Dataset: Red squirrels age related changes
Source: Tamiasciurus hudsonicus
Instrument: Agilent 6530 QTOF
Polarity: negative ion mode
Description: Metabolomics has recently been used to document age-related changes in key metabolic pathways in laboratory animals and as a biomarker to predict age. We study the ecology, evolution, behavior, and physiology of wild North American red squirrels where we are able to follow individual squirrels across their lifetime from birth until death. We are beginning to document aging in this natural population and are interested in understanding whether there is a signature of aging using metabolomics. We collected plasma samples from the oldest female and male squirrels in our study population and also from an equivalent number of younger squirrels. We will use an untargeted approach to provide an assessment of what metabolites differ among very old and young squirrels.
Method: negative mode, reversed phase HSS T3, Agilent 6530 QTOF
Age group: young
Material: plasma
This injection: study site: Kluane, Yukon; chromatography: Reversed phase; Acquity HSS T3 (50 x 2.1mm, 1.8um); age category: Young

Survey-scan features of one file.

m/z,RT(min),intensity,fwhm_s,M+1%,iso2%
283.099,1.71,1.5e3,6,-,-
197.051,1.72,3.8e3,5,-,-
128.054,1.72,3.4e3,10,-,-
273.072,1.73,3.7e3,7,-,-
227.904,1.73,1.8e3,10,-,-
227.068,1.73,1.6e3,10,-,-
145.052,1.75,1.2e3,9,-,-
140.986,1.76,1.9e3,17,-,-
164.944,1.76,1.6e3,16,-,-
215.040,1.79,3.0e3,6,-,-
283.094,1.80,1.6e3,7,-,-
207.085,1.81,4.1e3,7,11,-
229.068,1.82,1.3e3,7,-,-
219.078,1.83,1.9e3,10,-,-
203.056,1.84,4.8e3,5,-,-
393.019,1.84,1.4e3,25,-,-
96.960,1.85,5.8e3,15,-,-
410.131,1.85,1.3e3,5,27,-
327.030,1.85,3.9e3,16,-,-
427.915,1.85,1.3e3,8,-,-
391.938,1.85,1.2e3,9,-,-
615.095,1.86,4.5e3,8,30,42
318.062,1.86,2.4e3,10,-,-
677.085,1.86,1.3e3,4,-,-
608.123,1.86,1.2e3,6,-,-
429.912,1.86,1.2e3,10,-,-
550.165,1.87,7.1e3,4,28,-
847.199,1.87,4.8e3,4,36,12
387.022,1.87,4.6e3,15,20,-
586.142,1.87,4.5e3,4,30,40
135.031,1.87,3.5e3,6,-,-
571.131,1.87,3.3e3,5,-,-
818.246,1.87,3.0e3,4,41,-
625.121,1.87,2.8e3,7,29,-
379.085,1.87,2.8e3,18,-,-
397.032,1.87,2.4e3,9,-,-
803.235,1.87,2.2e3,3,40,-
573.130,1.87,1.9e3,5,-,-
428.126,1.87,1.8e3,6,-,-
619.107,1.87,1.7e3,5,31,-
330.070,1.87,1.6e3,5,-,-
381.064,1.87,1.3e3,5,-,-
88.988,1.87,1.3e3,8,-,-
840.228,1.87,1.2e3,4,-,-
357.101,1.88,4.0e3,10,-,-
572.142,1.88,2.5e3,4,-,-
655.102,1.88,1.5e3,6,32,-
403.049,1.89,3.3e3,14,-,-
182.045,1.89,2.0e3,8,-,-
415.146,1.89,1.4e3,9,-,-
413.002,1.89,1.3e3,11,-,-
197.056,1.90,2.8e3,7,-,-
129.019,1.91,2.8e3,8,-,-
209.069,1.91,1.5e3,11,-,-
228.033,1.92,1.2e3,4,-,-
160.044,1.93,7.0e3,5,-,-
147.066,1.94,5.8e3,5,-,-
215.036,1.98,2.7e3,7,-,-
146.981,1.99,1.6e3,22,-,-
164.942,2.00,2.0e3,23,-,-
205.839,2.01,1.7e3,34,-,-
255.822,2.09,2.7e3,35,-,-
257.819,2.09,2.4e3,35,-,-
203.055,2.11,5.0e3,5,-,-
102.956,2.12,1.3e3,18,-,-
87.009,2.14,2.8e3,5,-,-
213.039,2.14,2.4e3,5,-,-
251.079,2.14,1.5e3,8,-,-
127.040,2.15,1.9e3,5,-,-
203.009,2.15,1.7e3,6,-,-
85.030,2.17,1.2e3,6,-,-
190.928,2.18,1.5e3,38,-,-
129.019,2.18,1.4e3,5,-,-
177.023,2.18,1.2e3,7,-,-
147.065,2.19,2.7e3,13,-,-
207.075,2.23,5.4e3,8,-,-
190.051,2.23,2.1e3,9,-,-
174.994,2.23,1.4e3,3,-,-
209.068,2.23,1.2e3,4,-,-
275.064,2.24,1.4e3,10,-,-
185.043,2.28,2.3e3,9,-,-
253.067,2.28,1.4e3,10,-,-
167.047,2.30,1.7e3,11,-,-
71.051,2.32,1.3e3,12,-,-
183.027,2.34,5.8e3,13,10,-
240.913,2.35,1.2e3,14,-,-
172.998,2.35,3.0e3,14,-,-
283.070,2.35,1.9e3,7,-,-
468.149,2.38,1.3e3,7,-,-
164.940,2.40,1.6e3,3,-,-
207.836,2.42,1.7e3,13,-,-
277.085,2.42,1.3e3,6,-,-
175.060,2.47,1.3e3,22,-,-
275.052,2.48,1.4e3,4,-,-
129.018,2.49,1.3e3,12,-,-
197.026,2.49,1.2e3,3,-,-
215.032,2.50,6.4e3,5,-,-
217.027,2.50,2.9e3,5,-,-
147.011,2.51,5.1e3,12,-,-
289.944,2.51,4.3e3,4,21,67
99.009,2.51,2.9e3,9,-,-
216.981,2.51,2.4e3,6,-,-
419.045,2.51,2.1e3,7,-,-
445.120,2.51,2.0e3,8,-,-
344.134,2.51,2.0e3,7,32,-
712.219,2.51,1.5e3,7,-,-
293.055,2.51,6.2e3,5,-,-
683.266,2.51,4.4e3,7,42,-
564.193,2.51,4.3e3,7,34,-
147.045,2.51,2.8e3,6,-,-
290.010,2.51,1.4e3,3,-,-
422.156,2.51,1.3e3,5,-,-
188.093,2.51,1.1e3,6,-,-
222.030,2.52,7.4e3,8,13,-
294.037,2.52,2.8e3,4,-,-
295.051,2.53,2.2e3,4,-,-
257.078,2.53,1.5e3,6,-,-
303.076,2.53,1.2e3,12,-,-
245.114,2.54,3.7e3,6,17,-
276.084,2.54,1.4e3,7,-,-
324.914,2.54,1.2e3,8,-,-
200.048,2.55,2.2e3,7,-,-
310.002,2.55,1.6e3,9,-,-
294.031,2.56,2.7e3,5,-,-
413.101,2.56,1.7e3,7,-,-
224.027,2.56,2.7e3,9,-,-
300.046,2.56,2.5e3,10,-,-
109.029,2.56,2.3e3,6,-,-
284.012,2.56,1.5e3,8,-,-
538.192,2.56,1.1e3,6,38,-
260.059,2.57,3.5e3,8,-,-
419.118,2.57,2.7e3,8,29,-
429.077,2.57,1.2e3,8,-,-
59.013,2.58,1.3e3,8,-,-
185.042,2.59,1.5e3,7,-,-
237.065,2.60,2.1e3,9,-,-
207.049,2.60,1.6e3,24,-,-
225.059,2.63,1.4e3,17,-,-
120.996,2.65,2.1e3,6,-,-
174.956,2.77,4.9e3,32,-,-
313.056,2.79,1.6e3,6,-,-
430.154,2.80,1.4e3,12,-,-
257.819,2.81,2.3e3,55,-,-
179.048,2.81,2.9e3,19,-,-
171.066,2.81,2.8e3,5,-,-
255.822,2.81,2.2e3,56,-,-
287.088,2.83,6.3e3,8,13,-
241.082,2.83,2.1e3,8,-,-
277.059,2.84,6.6e3,6,17,29
87.045,2.88,1.8e3,5,-,-
162.839,2.89,6.5e3,33,7,39
223.028,2.89,5.6e3,4,8,-
73.030,2.89,3.0e3,9,-,-
259.005,2.89,2.7e3,5,-,-
309.109,2.89,1.5e3,5,-,-
261.003,2.89,1.3e3,5,-,-
291.016,2.90,4.7e3,5,-,-
280.987,2.90,2.9e3,13,-,-
447.063,2.90,1.3e3,3,-,-
233.017,2.92,1.2e3,6,-,-
164.934,2.96,1.3e3,17,-,-
178.976,2.98,1.6e3,4,-,-
145.051,2.99,3.2e3,17,-,-
161.081,3.01,6.7e3,9,-,-
207.050,3.01,1.8e3,45,-,-
156.066,3.02,1.7e3,11,-,-
59.015,3.06,1.9e3,7,-,-
205.073,3.06,1.4e3,10,-,-
175.012,3.07,2.6e3,9,-,-
242.941,3.07,1.2e3,28,-,-
185.043,3.08,4.1e3,13,-,-
164.930,3.08,1.2e3,4,-,-
130.087,3.09,1.8e3,8,-,-
175.010,3.10,1.8e3,2,-,-
180.972,3.14,1.4e3,44,-,-
461.093,3.15,1.5e3,9,-,-
102.956,3.19,1.3e3,44,-,-
164.934,3.19,1.2e3,5,-,-
190.928,3.21,1.7e3,58,-,-
131.035,3.22,1.2e3,4,-,-
207.930,3.22,1.1e3,12,-,-
207.836,3.24,1.7e3,56,-,-
164.930,3.26,1.6e3,23,-,-
255.824,3.34,1.9e3,6,-,-
276.062,3.37,3.1e3,10,19,45
254.080,3.38,6.1e3,9,17,48
286.091,3.38,5.9e3,9,14,-
437.214,3.38,2.8e3,4,-,-
343.975,3.38,1.3e3,6,-,-
174.956,3.41,4.8e3,29,-,-
313.059,3.41,1.3e3,5,-,-
176.038,3.42,2.7e3,6,-,-
212.002,3.44,3.2e3,6,-,-
180.973,3.46,1.3e3,15,-,-
178.977,3.49,2.0e3,61,-,-
194.046,3.50,1.8e3,5,-,-
205.839,3.51,2.0e3,56,-,-
185.043,3.56,5.1e3,6,-,-
175.013,3.56,4.2e3,6,-,-
257.099,3.56,1.5e3,4,-,-
242.942,3.56,1.4e3,20,-,-
190.929,3.56,1.3e3,6,-,-
164.927,3.57,1.2e3,3,-,-
167.032,3.60,2.9e3,9,-,-
203.009,3.60,1.7e3,9,-,-
285.094,3.60,1.6e3,4,-,-
343.067,3.60,1.5e3,5,-,-
71.051,3.61,1.6e3,8,-,-
274.046,3.61,3.3e3,6,-,-
213.039,3.61,2.6e3,9,-,-
461.093,3.61,2.0e3,5,31,-
237.044,3.61,1.6e3,6,-,-
345.123,3.61,1.4e3,5,-,-
343.125,3.62,2.6e3,4,-,-
253.119,3.62,2.3e3,3,-,-
393.106,3.62,1.8e3,8,-,-
181.028,3.62,1.4e3,8,-,-
313.088,3.62,1.3e3,6,-,-
466.097,3.63,7.4e3,5,22,-
212.002,3.63,3.1e3,6,-,-
505.118,3.65,3.1e3,5,29,-
499.133,3.65,1.5e3,8,-,-
264.044,3.65,1.3e3,7,-,-
83.051,3.66,2.1e3,7,-,-
61.989,3.66,1.5e3,9,-,-
243.051,3.66,4.2e3,6,14,-
221.092,3.66,3.0e3,6,19,-
265.036,3.66,1.8e3,9,-,-
667.177,3.66,1.7e3,5,-,-
702.145,3.66,1.4e3,7,44,57
371.122,3.67,5.7e3,6,22,48
841.306,3.67,3.5e3,6,50,70
655.226,3.67,2.8e3,6,51,109
651.204,3.67,2.5e3,6,37,42
189.076,3.67,2.4e3,7,-,-
491.119,3.67,2.4e3,6,28,63
870.259,3.67,2.2e3,6,54,67
116.051,3.67,2.1e3,7,-,-
839.309,3.67,2.0e3,5,55,-
659.216,3.67,1.4e3,6,45,26
665.182,3.67,1.4e3,5,42,-
499.064,3.67,1.4e3,8,-,-
433.146,3.68,5.5e3,6,27,-
249.088,3.68,2.3e3,7,-,-
626.197,3.68,1.9e3,5,-,-
649.210,3.68,1.8e3,6,-,-
191.019,3.68,1.6e3,6,-,-
868.264,3.68,1.4e3,6,58,-
386.111,3.68,1.3e3,7,-,-
683.221,3.68,1.2e3,5,37,-
487.113,3.70,2.5e3,7,28,93
301.066,3.70,2.0e3,10,22,-
458.084,3.70,2.0e3,7,-,-
468.111,3.70,1.3e3,10,-,-
144.067,3.70,1.2e3,6,-,-
187.061,3.71,2.1e3,7,-,-
322.006,3.71,1.5e3,6,-,-
299.071,3.71,3.9e3,9,-,-
253.061,3.71,3.8e3,8,-,-
333.039,3.72,1.8e3,11,-,-
288.061,3.72,1.2e3,5,-,-
339.057,3.73,1.9e3,6,-,-
328.955,3.73,1.4e3,5,-,-
129.055,3.73,1.3e3,12,-,-
215.032,3.75,2.8e3,6,-,-
377.178,3.76,1.5e3,5,-,-
375.181,3.78,3.5e3,7,23,-
190.928,3.79,1.5e3,68,-,-
164.930,3.79,1.4e3,12,-,-
242.944,3.79,1.2e3,17,-,-
207.930,3.79,1.2e3,70,-,-
430.317,3.82,1.2e3,4,-,-
249.039,3.83,1.7e3,5,-,-
349.083,3.86,1.3e3,8,-,-
373.092,3.89,3.4e3,9,-,-
488.094,3.90,5.1e3,7,23,37
239.010,3.90,1.5e3,8,-,-
956.974,3.90,1.2e3,7,-,-
566.108,3.90,1.2e3,6,-,-
498.123,3.91,6.7e3,7,22,-
400.162,3.92,3.6e3,3,-,-
249.037,3.92,2.3e3,7,-,-
383.121,3.92,1.9e3,9,20,-
317.016,3.94,1.4e3,14,-,-
264.110,3.95,4.5e3,4,-,-
281.100,3.95,3.1e3,6,-,-
473.194,3.95,2.6e3,3,35,31
308.134,3.95,1.3e3,5,-,-
203.002,3.96,3.6e3,8,-,-
422.115,3.96,1.2e3,4,-,-
131.071,3.99,1.6e3,6,-,-
157.011,4.03,1.2e3,7,-,-
224.054,4.04,1.4e3,7,-,-
308.050,4.06,1.2e3,7,-,-
162.839,4.09,7.2e3,12,-,-
308.055,4.09,1.5e3,4,-,-
175.020,4.09,1.3e3,4,-,-
571.131,4.10,5.5e3,4,32,-
343.021,4.10,3.3e3,5,21,33
593.112,4.10,3.0e3,4,28,-
255.822,4.10,2.9e3,18,-,-
375.030,4.10,1.9e3,11,-,-
369.014,4.10,1.2e3,6,-,-
365.001,4.10,1.2e3,7,-,-
164.835,4.11,2.8e3,10,-,-
151.039,4.14,1.5e3,5,-,-
137.024,4.15,2.9e3,5,-,-
215.033,4.15,1.6e3,18,-,-
190.054,4.17,6.7e3,7,15,7
164.929,4.22,1.6e3,20,-,-
247.029,4.27,1.3e3,10,-,-
258.991,4.31,3.6e3,11,-,-
222.077,4.32,3.9e3,4,-,-
215.032,4.32,2.0e3,9,-,-
269.067,4.35,5.3e3,10,-,-
164.928,4.35,1.5e3,20,-,-
158.082,4.39,4.5e3,7,-,-
343.069,4.39,1.4e3,8,-,-
259.129,4.41,2.0e3,7,-,-
258.998,4.42,4.0e3,4,-,-
187.014,4.46,5.3e3,10,9,35
281.101,4.46,4.4e3,8,-,-
254.928,4.46,1.8e3,7,-,-
127.040,4.46,1.6e3,9,-,-
256.931,4.46,1.2e3,6,-,-
265.030,4.47,1.7e3,9,-,-
289.898,4.47,1.3e3,6,-,-
145.044,4.48,2.2e3,6,-,-
198.046,4.48,1.2e3,9,-,-
205.839,4.56,2.3e3,53,-,-
215.032,4.63,1.5e3,18,-,-
207.837,4.64,2.1e3,54,-,-
242.943,4.69,1.2e3,11,-,-
259.130,4.70,6.7e3,6,13,-
102.956,4.70,1.4e3,18,-,-
412.089,4.71,2.4e3,8,21,-
131.071,4.71,1.9e3,6,-,-
164.929,4.71,1.4e3,14,-,-
138.056,4.76,2.7e3,6,-,-
182.046,4.77,1.5e3,6,-,-
205.050,4.80,1.5e3,12,-,-
265.030,4.86,1.8e3,12,-,-
254.929,4.87,3.2e3,10,-,-
349.088,4.87,1.9e3,9,-,-
313.094,4.87,1.8e3,5,-,-
349.910,4.87,1.3e3,3,-,-
187.014,4.87,7.4e3,12,9,32
256.928,4.87,2.0e3,9,-,-
433.145,4.87,1.2e3,6,-,-
343.071,4.88,1.3e3,6,-,-
354.156,4.89,4.2e3,4,21,-
289.898,4.89,3.4e3,8,-,-
291.894,4.90,3.2e3,8,-,-
308.113,4.90,2.3e3,6,-,-
330.096,4.91,6.9e3,7,23,-
259.014,4.91,2.8e3,12,-,-
260.068,4.91,2.0e3,4,-,-
263.034,4.91,1.4e3,6,-,-
331.098,4.91,1.2e3,4,-,-
214.029,4.92,2.8e3,7,-,-
216.025,4.92,1.2e3,5,-,-
403.152,4.92,1.2e3,4,27,-
246.038,4.92,5.4e3,6,17,-
236.009,4.92,3.6e3,7,-,-
164.836,4.92,2.2e3,13,-,-
357.109,4.92,1.9e3,4,27,-
134.061,4.92,1.6e3,7,-,-
338.893,4.92,1.6e3,5,-,-
379.091,4.93,1.7e3,5,24,-
557.261,4.93,1.5e3,6,-,-
340.889,4.93,1.2e3,6,-,-
162.839,4.95,6.6e3,13,-,-
165.021,4.95,1.2e3,6,-,-
189.075,4.97,1.8e3,7,-,-
257.819,4.97,2.9e3,23,-,-
459.151,4.98,1.7e3,4,29,-
365.069,4.99,1.5e3,4,-,-
175.061,5.00,7.1e3,8,9,-
329.088,5.00,2.0e3,5,-,-
161.081,5.01,2.6e3,5,11,-
365.065,5.01,1.6e3,6,-,-
121.029,5.07,4.8e3,5,-,-
151.040,5.07,1.2e3,6,-,-
164.927,5.10,1.5e3,14,-,-
203.083,5.13,1.5e3,5,-,-
293.114,5.15,2.1e3,8,-,-
205.012,5.17,1.8e3,5,-,-
429.176,5.18,1.2e3,6,-,-
235.028,5.19,2.5e3,8,-,-
164.929,5.21,1.6e3,17,-,-
257.071,5.26,1.6e3,5,-,-
242.943,5.27,1.3e3,27,-,-
236.093,5.31,3.4e3,5,-,-
261.103,5.34,5.1e3,5,23,36
259.108,5.35,2.0e3,6,-,-
201.077,5.44,2.8e3,5,-,-
261.902,5.45,2.9e3,7,-,-
273.008,5.45,2.7e3,20,-,-
197.003,5.46,4.2e3,2,-,-
266.995,5.46,3.8e3,6,-,-
